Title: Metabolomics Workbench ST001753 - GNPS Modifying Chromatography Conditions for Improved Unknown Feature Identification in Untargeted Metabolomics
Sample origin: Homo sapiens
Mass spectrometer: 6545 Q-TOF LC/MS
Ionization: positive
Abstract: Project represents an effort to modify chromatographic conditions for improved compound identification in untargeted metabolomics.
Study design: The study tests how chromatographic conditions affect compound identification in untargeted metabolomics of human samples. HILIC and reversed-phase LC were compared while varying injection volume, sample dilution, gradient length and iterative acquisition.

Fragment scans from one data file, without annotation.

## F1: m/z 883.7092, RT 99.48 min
131.0841 16
135.1163 17
163.1491 21
184.0716 79
185.0768 39
261.2184 20
275.2012 24
277.2141 178
283.0219 15
293.2130 35
333.2008 17
337.2700 21
573.4839 228
585.4525 19
587.4635 266
589.4783 24
599.4963 18
606.5435 25
613.4780 174
815.5988 17
867.7040 137
883.7090 999

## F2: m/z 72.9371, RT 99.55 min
42.0352 438
43.0176 114
44.0496 293
45.0336 226
55.9348 999
56.0492 133
60.6105 24
70.0628 66
72.9371 750

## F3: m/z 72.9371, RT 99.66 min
42.0351 147
43.0304 250
43.2189 24
44.0489 65
44.9965 70
55.0542 120
55.9347 703
57.0586 127
72.9375 999

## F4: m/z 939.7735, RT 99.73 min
46.0659 307
57.0714 73
74.0976 130
95.0857 108
262.2236 83
311.2335 132
573.4817 70
574.4875 133
575.4972 120
576.5099 246
577.5068 173
578.5098 105
601.5164 207
602.5189 235
621.4895 96
622.4936 169
623.4979 71
624.5068 84
648.5037 100
650.5198 83
904.7430 999
905.7452 111

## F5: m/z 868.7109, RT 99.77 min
95.0869 35
100.1098 37
147.1142 33
179.1436 102
180.1429 75
277.2134 311
278.2188 103
352.2533 52
573.4775 52
574.4901 207
575.4930 32
587.4550 45
588.4642 132
589.4830 95
590.4825 66
611.4671 86
612.4672 193
613.4791 53
614.4843 181
615.4926 51
616.5009 36
868.7047 999

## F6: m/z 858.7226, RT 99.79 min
128.1063 36
140.0662 22
177.1267 23
184.0721 999
185.0760 25
219.1738 22
261.2203 21
275.2009 33
277.2145 37
450.9108 25
549.4848 134
559.4329 32
561.4460 21
585.4501 41
587.4565 25
613.4805 34
858.7272 788

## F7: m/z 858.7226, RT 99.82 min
46.0656 102
115.0867 32
128.1088 31
184.0723 994
187.1451 33
243.1694 22
549.4839 31
559.4204 21
561.4498 26
585.4533 63
587.4541 24
841.6939 27
858.7261 999

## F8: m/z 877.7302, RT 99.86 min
81.0707 63
105.0708 37
125.0969 36
184.0727 61
283.2058 53
285.2186 182
313.2718 54
549.4866 40
550.4968 52
560.4725 49
564.5054 30
575.5035 237
576.5049 48
585.4462 35
595.4765 74
603.4578 30
604.4622 55
605.4742 55
621.4843 112
809.5881 32
842.7310 89
877.7211 999

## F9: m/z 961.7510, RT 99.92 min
46.0657 46
57.0715 20
74.0968 113
88.1109 16
118.1236 13
226.9465 15
241.1594 19
277.2176 15
285.2196 25
309.2163 27
385.2339 14
546.3572 19
560.4354 18
599.5049 23
601.5189 46
623.4969 22
625.5221 43
645.4844 20
893.7172 21
926.7368 13
927.7388 97
961.7459 999

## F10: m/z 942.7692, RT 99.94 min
46.0659 999
74.0967 53
261.2188 26
577.5115 23
597.4863 29
879.7424 58

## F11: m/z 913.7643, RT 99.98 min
46.0663 38
67.0549 32
201.1630 34
261.2197 104
267.2094 58
285.2195 101
286.2219 67
337.2747 26
339.2870 50
575.4993 137
576.5020 235
577.5146 26
578.5166 26
596.4733 49
597.4871 262
599.5035 146
601.5164 171
622.4921 52
624.5010 26
861.7288 61
878.7273 427
879.7407 999

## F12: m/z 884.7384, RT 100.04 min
69.0698 82
81.0717 76
179.1422 147
184.0723 281
275.2004 169
277.2153 999
283.0190 223
351.2497 129
573.4878 699
574.4922 97
575.5033 130
585.4493 102
587.4662 230
589.4809 912
599.5073 115
611.4669 725
612.4631 170
613.4818 223
625.5105 77
867.7031 516
868.7085 101
884.7431 464

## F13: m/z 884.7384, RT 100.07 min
125.1302 66
151.1041 83
179.1421 78
184.0733 539
205.1566 68
261.2216 107
275.2026 119
277.2149 760
283.0177 200
347.2161 64
563.4702 88
573.4834 925
575.4987 225
585.4466 194
587.4612 375
589.4809 558
611.4655 999
612.4641 88
613.4819 519
867.7049 468
868.7122 134
884.7405 558

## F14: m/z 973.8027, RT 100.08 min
57.0714 67
71.0841 48
105.0704 37
109.1009 34
135.1170 40
137.1326 55
147.1150 62
149.1299 40
161.1307 46
189.1582 36
243.2096 33
257.2217 35
273.2540 48
287.2685 60
303.2309 59
369.3495 957
370.3543 70
569.4331 38
587.4397 56
605.4563 669
606.4572 101
973.7990 999

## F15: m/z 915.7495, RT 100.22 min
46.0650 70
100.1118 37
226.9498 67
259.2020 98
260.2056 44
261.2207 49
286.2224 62
575.5065 38
576.5093 53
577.5053 42
597.4814 76
598.4886 179
599.5016 44
600.5002 75
602.5269 106
603.5281 57
623.5002 51
635.4595 49
655.5659 43
862.7311 54
880.7456 999
881.7505 127

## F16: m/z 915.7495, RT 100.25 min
46.0657 45
158.9618 30
226.9506 39
241.1917 57
259.2045 97
262.2210 31
287.2323 71
317.2075 60
340.2950 30
575.5029 53
576.5049 82
597.4857 114
598.4877 204
599.4995 34
600.5080 41
602.5159 45
603.5316 37
604.5357 44
635.4608 39
862.7299 36
880.7437 999
881.7432 97

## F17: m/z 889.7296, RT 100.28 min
161.1315 70
241.1912 55
243.2084 61
259.2034 251
260.2067 74
261.2186 73
263.2339 47
339.2802 48
571.4734 128
572.4726 179
573.4849 93
575.4962 49
577.5179 206
578.5225 220
597.4890 88
598.4888 108
601.5177 65
629.5463 369
630.5526 99
836.7194 50
854.7290 999
855.7376 272

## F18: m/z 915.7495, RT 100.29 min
46.0657 77
226.9500 80
259.2073 59
260.2065 69
261.2189 42
262.2222 43
287.2363 41
317.2076 78
576.5062 61
577.5089 64
597.4839 114
598.4901 221
599.4999 61
600.5040 88
601.5181 57
602.5197 61
604.5355 122
624.5051 77
635.4604 52
655.5634 42
880.7448 999
881.7458 110

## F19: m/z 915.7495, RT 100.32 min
46.0655 40
133.1006 36
226.9492 84
259.2045 61
260.2035 45
288.2361 47
317.2070 79
596.4692 43
597.4875 116
598.4893 176
600.5036 44
601.5159 38
602.5213 36
603.5370 62
604.5342 123
623.4952 36
624.5025 35
635.4650 44
655.5625 53
862.7350 40
880.7457 999
881.7463 89

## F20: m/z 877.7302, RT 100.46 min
67.0533 45
69.0684 27
108.0868 41
111.0789 35
156.1363 30
197.1288 27
211.1426 32
217.1565 49
283.2052 137
285.2210 169
313.2752 29
499.3710 30
549.4896 29
575.5042 176
577.5192 160
578.5199 44
597.4897 51
604.5355 31
621.4897 199
622.4894 42
859.7000 28
877.7176 999

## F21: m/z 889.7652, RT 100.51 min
161.1321 54
231.2104 99
241.1940 111
243.2085 63
259.2029 433
260.2063 194
261.2175 117
283.0202 115
313.2731 100
571.4698 66
572.4730 73
573.4813 96
575.4962 98
577.5154 313
578.5209 314
598.4854 202
599.5010 125
601.5162 68
629.5449 342
630.5450 58
854.7250 999
855.7316 203

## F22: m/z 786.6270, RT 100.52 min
86.0603 233
98.0969 25
184.0729 999
257.2074 29
371.1605 25
439.3710 30
465.3885 62
487.3745 23
489.3911 81
491.4068 42
493.4217 23
515.4011 54
573.4862 24
575.5004 63
597.4838 29
599.4962 71
603.5307 184
751.6240 23
769.6248 26

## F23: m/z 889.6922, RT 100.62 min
145.0987 16
175.1456 23
259.2045 80
260.2067 42
261.2178 25
283.0186 18
315.1901 21
341.3029 18
571.4711 24
572.4706 33
573.4818 18
575.5052 43
577.5166 56
578.5173 68
598.4884 41
599.5031 49
601.5172 34
629.5475 126
630.5512 16
854.7305 213
855.7396 82
889.6878 999

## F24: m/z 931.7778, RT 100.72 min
46.0661 38
60.0817 47
88.1124 55
90.0904 44
99.0802 37
163.1452 47
275.1984 49
286.9879 157
293.2096 189
294.2118 38
493.3846 55
575.4940 40
603.5302 122
604.5379 269
613.4861 40
614.4880 42
631.4910 400
632.4939 999
633.4993 108
655.5576 35
896.7354 53
914.7429 35

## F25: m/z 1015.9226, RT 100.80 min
121.1009 22
135.1166 20
147.1167 31
149.1337 48
287.2731 58
367.3389 35
369.3501 999
370.3556 84
493.4763 22
647.5784 47
1015.9183 849

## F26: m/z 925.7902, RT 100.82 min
93.0690 35
95.0853 54
135.1146 30
147.1176 76
149.1306 72
161.1319 28
165.1621 48
175.1484 45
205.1939 57
217.1933 33
243.2070 31
245.2218 40
249.2514 27
257.2246 29
325.2680 28
369.3504 999
370.3522 98
539.4451 39
555.4383 66
557.4530 58
614.4791 28
925.7988 984

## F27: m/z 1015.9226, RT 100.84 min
55.0541 25
81.0696 30
95.0842 32
100.1109 24
109.0996 23
121.1005 25
127.1477 24
149.1326 40
161.1325 44
175.1443 74
189.1640 38
193.1906 22
235.2429 27
274.2583 26
279.2276 46
369.3502 999
370.3518 81
645.5615 26
647.5635 78
1015.9205 845

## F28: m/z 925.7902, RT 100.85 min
71.0867 31
74.0970 39
81.0694 70
123.1173 50
149.1327 35
163.1450 32
203.1788 50
205.1946 38
215.1773 37
219.2074 53
221.2248 46
243.2106 41
269.2292 31
287.2671 41
369.3514 999
370.3541 83
413.3418 38
539.4420 54
557.4551 70
564.5018 38
569.4510 38
925.7999 961

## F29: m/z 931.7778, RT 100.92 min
46.0664 158
60.0814 27
88.1119 49
122.1018 21
286.9897 50
293.2098 178
294.2146 51
328.1832 21
367.2433 29
577.5126 23
603.5319 128
604.5372 329
605.5405 51
613.4767 21
631.4904 481
632.4941 999
633.4957 129
655.5633 24
896.7393 90

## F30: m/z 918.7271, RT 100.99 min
46.0657 464
74.0974 43
99.0800 19
100.1115 34
111.1145 13
151.1107 16
179.1436 16
216.1435 18
323.1951 13
575.5024 16
590.4801 18
599.4960 18
600.5019 54
602.5130 13
623.5075 13
624.5148 13
637.4764 24
638.4802 22
662.4812 20
855.7361 17
883.7548 45
918.7220 999

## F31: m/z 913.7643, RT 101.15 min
46.0653 66
241.1924 48
259.2052 222
283.0179 68
283.2050 51
313.2681 45
339.2862 51
549.4855 97
550.4875 80
551.5000 89
552.5040 145
577.5142 46
578.5137 110
597.4871 277
603.5331 244
615.4987 47
616.4936 50
622.4925 108
631.4888 115
861.7393 44
878.7318 242
879.7411 999

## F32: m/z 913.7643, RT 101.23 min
81.0692 100
97.0655 60
117.0706 59
173.1309 70
259.2060 235
283.0203 78
339.2925 66
549.4912 87
550.4932 53
551.5024 207
552.5029 171
577.5214 110
578.5230 76
597.4883 239
599.5051 72
603.5273 316
616.4974 59
621.4865 54
622.4845 138
631.4880 76
878.7303 184
879.7393 999

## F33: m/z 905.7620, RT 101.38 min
60.0816 48
165.1621 45
189.1621 50
261.2213 77
287.2327 99
318.2402 43
339.2881 46
574.4897 72
577.5195 98
578.5225 67
599.5003 51
600.5067 91
601.5148 94
602.5139 49
603.5242 67
623.4975 172
628.5361 93
629.5423 91
632.4912 66
856.7484 160
870.7125 49
905.7497 999

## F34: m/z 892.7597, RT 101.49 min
74.0957 74
219.1756 79
243.2101 98
245.2153 69
261.2193 380
262.2234 281
263.2258 88
277.2144 75
314.2744 64
573.4845 117
574.4914 208
575.4952 230
577.5097 121
578.5205 375
579.5219 392
599.4958 105
600.5044 333
601.5121 480
611.4670 177
613.4829 177
839.7397 194
857.7481 999

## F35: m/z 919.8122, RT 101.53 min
46.0659 999
47.0640 38
74.0968 37
100.1131 43
317.2064 50
600.5077 25
635.4596 26
637.4771 35
856.7414 28
884.7593 30

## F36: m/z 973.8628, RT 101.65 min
74.0970 126
83.0840 44
88.1111 49
100.1118 999
101.1149 69
102.1277 33
973.8483 103

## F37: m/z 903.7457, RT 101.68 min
125.0949 108
275.1986 275
283.2039 89
293.2113 307
309.2161 129
313.2729 109
339.2835 102
517.3856 139
575.4996 84
577.5161 834
587.4680 127
599.4969 111
605.4753 366
613.4802 175
621.4927 104
627.5316 187
631.4893 498
773.6278 127
855.7435 95
869.7220 323
887.7217 103
903.7347 999

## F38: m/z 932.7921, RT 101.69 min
46.0657 999
55.0553 41
59.0617 29
60.0559 53
60.0813 410
74.0951 28
184.0726 54
216.9202 32
286.9901 123
311.2585 31
575.4022 22
603.5296 52
605.5467 56
631.4775 77
634.5094 20
651.5272 42
655.5599 65
846.4267 22
914.8384 37

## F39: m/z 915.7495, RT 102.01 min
46.0654 648
243.2086 96
260.2079 55
261.2195 432
285.2217 162
286.2230 98
317.2078 59
339.2883 77
577.5159 484
578.5204 800
579.5177 58
597.4804 95
598.4915 147
599.4998 802
601.5172 150
603.5328 271
604.5417 75
623.5007 76
624.5019 122
655.5641 67
880.7437 656
881.7578 999

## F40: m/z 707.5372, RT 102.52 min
46.0659 103
109.1033 17
130.1584 13
184.0688 8
193.1915 11
302.2799 6
339.1924 166
340.1943 23
370.3575 9
383.3248 21
519.9195 10
527.2236 8
539.8192 5
670.7715 23
704.0380 16
707.5389 999

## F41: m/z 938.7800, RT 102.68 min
46.0657 70
95.0849 32
119.0847 49
135.1147 44
173.1321 44
209.1321 32
225.1254 35
225.1599 32
263.1777 49
267.2097 35
283.0163 63
291.2103 177
309.2203 323
313.2683 39
339.2880 52
575.4976 39
577.5175 999
578.5202 197
621.4862 108
647.5026 155
903.7414 428
904.7471 125

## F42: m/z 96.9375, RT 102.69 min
55.0554 861
55.9460 241
68.9815 694
79.0552 999
79.0920 24
82.0426 216

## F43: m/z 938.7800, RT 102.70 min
46.0651 47
100.1078 27
147.1191 49
173.1305 35
213.1620 89
225.1621 61
265.2504 81
267.2053 38
281.2222 57
291.2090 49
309.2208 399
313.2718 72
339.2874 31
575.5050 36
577.5175 999
578.5245 147
621.4852 162
622.4902 32
647.5011 131
648.5142 28
903.7404 552
904.7386 80

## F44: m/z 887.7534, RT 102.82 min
151.1081 147
277.2146 249
278.2162 193
283.0191 617
575.5020 361
576.5041 364
577.5107 169
587.4701 94
588.4710 149
589.4782 606
590.4824 194
591.4971 552
601.5163 129
613.4819 466
614.4847 999
615.4883 180
617.5020 99
627.5330 620
628.5427 257
870.7232 543
871.7316 103
887.7542 98

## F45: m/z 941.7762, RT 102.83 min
46.0663 207
74.0962 87
285.2187 64
293.2254 58
311.2326 217
312.2401 98
314.2751 51
317.2074 70
339.2883 92
575.5005 119
576.5034 62
577.5162 162
578.5228 164
580.5267 55
603.5325 163
604.5358 347
623.5003 126
624.5029 228
649.5139 92
650.5194 219
906.7601 999
907.7644 120

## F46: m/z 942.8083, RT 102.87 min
46.0657 999
74.0962 391
131.0834 43
242.1577 48
285.2166 61
309.2172 41
312.2428 46
577.5145 63
578.5139 76
579.5266 73
603.5286 56
604.5344 218
605.5378 63
623.5012 73
624.4988 95
625.5143 52
626.5161 59
651.5278 74
660.4654 58
879.7407 43
907.7664 517
908.7731 45

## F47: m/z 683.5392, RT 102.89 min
46.0669 19
81.0714 9
90.9757 10
125.1305 12
165.0871 23
234.0128 11
257.2253 17
315.1914 267
316.1927 10
341.0122 19
382.3163 18
429.0846 17
544.1793 15
615.2994 8
647.6639 15
651.4535 6
653.4669 10
683.5361 999

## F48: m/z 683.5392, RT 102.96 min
46.0656 141
121.0998 10
123.1156 40
184.0697 35
269.2288 33
314.2789 20
315.1920 229
355.0693 20
385.1709 13
409.0220 20
429.0818 20
429.9897 6
445.0672 20
529.6979 5
594.6019 15
625.3317 26
665.6168 21
683.5364 999

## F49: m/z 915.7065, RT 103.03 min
46.0654 68
201.1634 29
202.1641 24
267.2091 25
268.2138 22
285.2203 114
286.2232 42
313.2748 19
341.2106 21
341.2997 18
577.5156 131
578.5207 234
597.4869 71
598.4915 62
599.4955 21
603.5356 33
624.5071 56
655.5665 28
659.4595 20
880.7472 316
881.7553 176
915.7043 999

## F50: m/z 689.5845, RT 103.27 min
111.1192 36
177.1671 12
303.2307 11
305.2454 29
306.3749 5
309.9307 13
321.2397 142
322.2451 5
351.1397 15
388.1471 20
407.3254 61
485.8211 8
499.1917 7
523.8077 20
553.7693 11
689.5830 999

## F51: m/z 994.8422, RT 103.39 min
83.0855 33
100.1120 999
101.1154 34
184.0732 43
601.5159 25
613.4803 33
896.7317 21
994.8367 311

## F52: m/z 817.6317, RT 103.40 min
46.0659 153
74.0971 34
85.1014 18
86.0607 11
89.1160 18
106.0720 26
120.9656 17
184.0710 26
206.0161 48
206.0521 11
226.9486 22
374.8682 12
513.4883 11
521.4551 10
700.4384 16
732.4943 34
733.5061 32
759.5012 10
796.5276 14
801.7819 13
809.0433 14
817.6268 999

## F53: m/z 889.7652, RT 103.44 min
111.1170 71
147.1190 65
158.9638 65
261.2226 94
576.5071 220
577.5129 75
589.4827 611
590.4838 999
591.4970 715
592.5029 531
593.5128 69
601.5154 309
602.5182 378
615.5006 84
616.5005 67
617.5172 75
629.5534 313
630.5497 107
791.6475 76
821.5259 75
872.7240 72
889.7603 193

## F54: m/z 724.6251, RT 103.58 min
46.0656 999
57.0705 41
88.1108 64
184.1033 40
256.1591 20
259.2349 22
339.2910 30
369.3494 27
425.3988 58
549.4671 27
582.3901 41
689.6349 49
690.6258 38
724.6221 143

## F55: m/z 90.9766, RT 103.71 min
45.0341 999
46.9649 190
51.0225 830
57.9356 107
62.9636 146
63.0246 711
65.0368 504
72.0815 145
73.0859 603

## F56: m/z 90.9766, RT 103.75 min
62.9611 43
63.0237 93
65.0393 999
70.0647 174
72.0775 36

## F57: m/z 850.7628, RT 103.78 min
226.9490 45
248.0590 30
262.2273 23
432.9203 19
537.4844 22
542.2847 17
551.4579 25
551.4781 25
570.5143 18
571.4539 20
577.4973 23
714.9417 17
735.4046 23
782.5656 146
782.6320 35
783.5638 104
791.4495 19
801.6919 20
816.5485 29
817.5009 20
818.5819 19
850.7593 999

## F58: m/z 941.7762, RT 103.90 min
46.0658 472
74.0964 43
95.0848 81
100.1100 88
189.1618 42
201.1624 76
219.1726 54
267.2107 86
268.2116 77
285.2190 254
286.2221 174
339.2899 52
577.5184 86
578.5192 83
603.5306 462
604.5374 608
623.5054 57
624.5045 131
896.7440 60
906.6489 43
906.7593 999
907.7697 196

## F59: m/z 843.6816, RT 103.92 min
46.0659 999
47.0686 77
74.0951 33
111.1160 24
131.0808 20
163.0752 42
282.2842 25
321.2329 32
324.0734 27
407.6913 26
548.4814 63
564.4045 32
587.4584 53
588.4709 27
590.7613 28
599.4930 20
650.4833 21
671.5197 29
758.5107 24
762.9558 27
782.5552 21
809.5370 34

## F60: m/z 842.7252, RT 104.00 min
46.0658 999
226.9498 24
